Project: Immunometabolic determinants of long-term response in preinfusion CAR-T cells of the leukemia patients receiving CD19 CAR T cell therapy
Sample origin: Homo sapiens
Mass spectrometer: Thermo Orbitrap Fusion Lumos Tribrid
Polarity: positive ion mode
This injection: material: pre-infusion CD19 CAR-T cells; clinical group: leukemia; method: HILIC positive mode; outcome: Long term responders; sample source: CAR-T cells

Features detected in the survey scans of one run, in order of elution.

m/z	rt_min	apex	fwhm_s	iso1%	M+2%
177.1386	1.19	4.4e5	8	-	-
128.0705	1.19	3.6e5	5	-	-
116.0705	1.19	3.4e5	23	-	-
290.1057	1.19	3.1e5	5	-	-
246.2429	1.19	3.0e5	8	-	-
146.1176	1.19	2.9e5	6	-	-
224.1759	1.19	2.8e5	11	-	-
166.0861	1.19	2.7e5	6	-	-
157.0970	1.19	2.5e5	15	-	-
95.0854	1.19	2.5e5	8	-	-
94.0650	1.19	2.4e5	8	-	-
546.3552	1.19	2.3e5	4	-	-
354.3369	1.19	1.9e5	10	-	-
142.1226	1.19	1.6e5	20	-	-
247.0939	1.20	1.1e6	41	-	-
178.2864	1.20	9.0e5	2	-	-
124.0523	1.20	8.2e5	15	-	-
282.2791	1.20	4.1e5	8	-	-
300.2899	1.20	3.0e5	6	-	-
226.1075	1.20	2.8e5	9	-	-
663.4534	1.20	2.7e5	8	-	-
396.3472	1.20	1.7e5	26	-	-
178.9863	1.21	3.3e5	6	-	-
182.0813	1.21	2.0e5	8	-	-
139.0501	1.21	1.8e5	7	-	-
123.0916	1.22	2.4e5	9	-	-
133.1010	1.22	1.1e5	5	-	-
190.1437	1.22	1.0e5	6	-	-
110.0712	1.23	9.1e5	4	-	-
154.0975	1.23	5.7e5	4	-	-
130.0862	1.23	5.6e5	3	-	-
119.0814	1.23	4.6e5	4	-	-
101.0345	1.23	3.2e5	6	-	-
152.0819	1.23	3.0e5	6	-	-
131.0814	1.23	2.7e5	7	-	-
129.0658	1.23	2.4e5	16	-	-
156.1383	1.23	2.3e5	11	-	-
248.0963	1.23	1.7e5	2	-	-
189.1233	1.23	1.2e5	9	-	-
141.1022	1.23	1.1e5	68	-	-
228.2323	1.24	3.9e5	131	-	-
117.0658	1.24	2.4e5	21	-	-
256.2635	1.24	1.8e5	2	-	-
251.1853	1.24	1.7e5	15	-	-
102.0549	1.24	1.5e5	11	-	-
208.0968	1.24	1.4e5	16	-	-
242.2115	1.24	1.1e5	8	-	-
256.1753	1.24	1.1e5	11	-	-
151.9752	1.24	9.8e4	14	-	-
100.1120	1.24	9.7e4	10	-	-
136.1120	1.25	3.6e5	56	-	-
91.0542	1.25	2.4e5	75	-	-
164.1069	1.25	1.4e5	18	-	-
89.0345	1.25	1.3e5	53	-	-
171.1127	1.25	1.3e5	18	-	-
193.1223	1.25	1.1e5	6	-	-
283.1541	1.25	1.0e5	10	-	-
213.1126	1.25	9.9e4	19	-	-
272.1857	1.25	9.7e4	4	-	-
347.1349	1.25	9.3e4	5	-	-
193.1083	1.26	2.5e5	7	-	-
150.0913	1.26	1.9e5	27	-	-
135.0799	1.26	1.6e5	4	-	-
274.1650	1.26	1.4e5	33	-	-
289.2569	1.26	1.3e5	14	-	-
125.0825	1.26	1.1e5	12	-	-
158.0964	1.26	1.0e5	9	-	-
338.1455	1.27	1.5e5	21	-	-
380.2643	1.27	1.2e5	122	-	-
242.1752	1.27	1.1e5	15	-	-
325.2012	1.27	1.0e5	12	-	-
336.2017	1.28	1.6e5	18	-	-
112.0757	1.28	1.3e5	7	-	-
269.1747	1.28	9.7e4	2	-	-
95.0603	1.29	1.0e6	14	-	-
139.0865	1.29	4.8e5	2	-	-
179.0927	1.29	3.4e5	5	-	-
108.0807	1.29	2.6e5	132	-	-
96.0681	1.29	2.3e5	11	-	-
148.0871	1.29	2.1e5	6	-	-
120.0556	1.29	1.3e5	7	-	-
189.1135	1.29	1.1e5	6	-	-
96.0807	1.31	1.5e5	20	-	-
99.0440	1.31	1.4e5	111	-	-
204.1382	1.31	1.2e5	24	-	-
195.1017	1.31	1.1e5	10	-	-
123.0997	1.35	9.7e5	12	-	-
217.1196	1.36	2.4e5	3	-	-
76.0393	1.36	1.7e5	6	-	-
231.1355	1.36	1.4e5	5	-	-
140.1181	1.36	1.3e5	5	-	-
135.0665	1.36	1.1e5	6	-	-
253.1435	1.36	9.6e4	7	-	-
214.1801	1.37	1.3e5	22	-	-
172.0968	1.37	1.1e5	62	-	-
198.1125	1.37	9.5e4	11	-	-
149.0822	1.38	3.7e5	4	-	-
190.1088	1.38	3.1e5	4	-	-
138.1025	1.38	3.0e5	4	-	-
165.1134	1.38	2.4e5	4	-	-
